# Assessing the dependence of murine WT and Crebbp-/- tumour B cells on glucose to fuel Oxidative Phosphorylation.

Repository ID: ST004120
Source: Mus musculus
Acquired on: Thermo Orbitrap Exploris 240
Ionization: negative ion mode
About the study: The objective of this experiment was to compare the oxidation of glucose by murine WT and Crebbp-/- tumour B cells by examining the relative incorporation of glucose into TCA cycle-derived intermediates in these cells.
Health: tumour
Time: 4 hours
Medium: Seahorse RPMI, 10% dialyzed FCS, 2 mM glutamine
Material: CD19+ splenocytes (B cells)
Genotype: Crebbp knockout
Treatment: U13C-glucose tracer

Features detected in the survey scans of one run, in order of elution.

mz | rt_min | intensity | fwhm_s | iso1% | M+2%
633.138 | 9.05 | 1.5e5 | 7 | - | -
567.041 | 9.05 | 9.6e4 | 8 | - | -
655.120 | 9.05 | 9.5e4 | 8 | - | -
464.006 | 9.05 | 9.4e4 | 7 | - | -
849.080 | 9.05 | 8.7e4 | 6 | - | -
748.054 | 9.05 | 6.9e4 | 6 | - | -
318.978 | 9.05 | 6.7e4 | 9 | - | -
796.140 | 9.05 | 6.1e4 | 6 | - | -
466.002 | 9.05 | 5.4e4 | 15 | - | -
871.063 | 9.05 | 3.8e4 | 6 | - | -
272.883 | 9.07 | 6.4e5 | 4 | - | -
422.050 | 9.07 | 4.0e5 | 6 | - | -
704.088 | 9.07 | 3.2e5 | 6 | 16 | -
239.937 | 9.07 | 3.1e5 | 4 | - | -
563.069 | 9.07 | 2.9e5 | 6 | - | -
352.056 | 9.07 | 1.9e5 | 8 | 33 | 15
726.071 | 9.07 | 1.9e5 | 6 | 11 | -
867.090 | 9.07 | 1.0e5 | 6 | - | -
333.942 | 9.07 | 8.7e4 | 6 | - | -
373.944 | 9.07 | 6.0e4 | 8 | - | -
278.981 | 9.07 | 5.1e4 | 7 | - | -
318.987 | 9.07 | 5.1e4 | 7 | - | -
200.950 | 9.07 | 4.5e4 | 6 | - | -
585.051 | 9.09 | 2.6e5 | 7 | - | -
845.108 | 9.09 | 2.5e5 | 6 | - | -
347.040 | 9.09 | 2.4e5 | 8 | 17 | 20
708.061 | 9.09 | 1.4e5 | 7 | - | -
607.033 | 9.09 | 1.0e5 | 7 | - | -
774.157 | 9.09 | 9.2e4 | 6 | - | -
488.059 | 9.09 | 6.5e4 | 7 | - | -
434.049 | 9.09 | 6.1e4 | 17 | - | -
391.954 | 9.09 | 6.0e4 | 8 | - | -
459.997 | 9.09 | 5.7e4 | 6 | - | -
303.001 | 9.09 | 5.6e4 | 7 | - | -
493.076 | 9.09 | 5.4e4 | 6 | - | -
99.028 | 9.09 | 4.4e4 | 176 | - | -
201.052 | 9.09 | 4.1e4 | 6 | - | -
854.096 | 9.09 | 3.9e4 | 6 | - | -
340.998 | 9.10 | 4.1e5 | 7 | - | -
295.966 | 9.10 | 3.1e5 | 9 | - | -
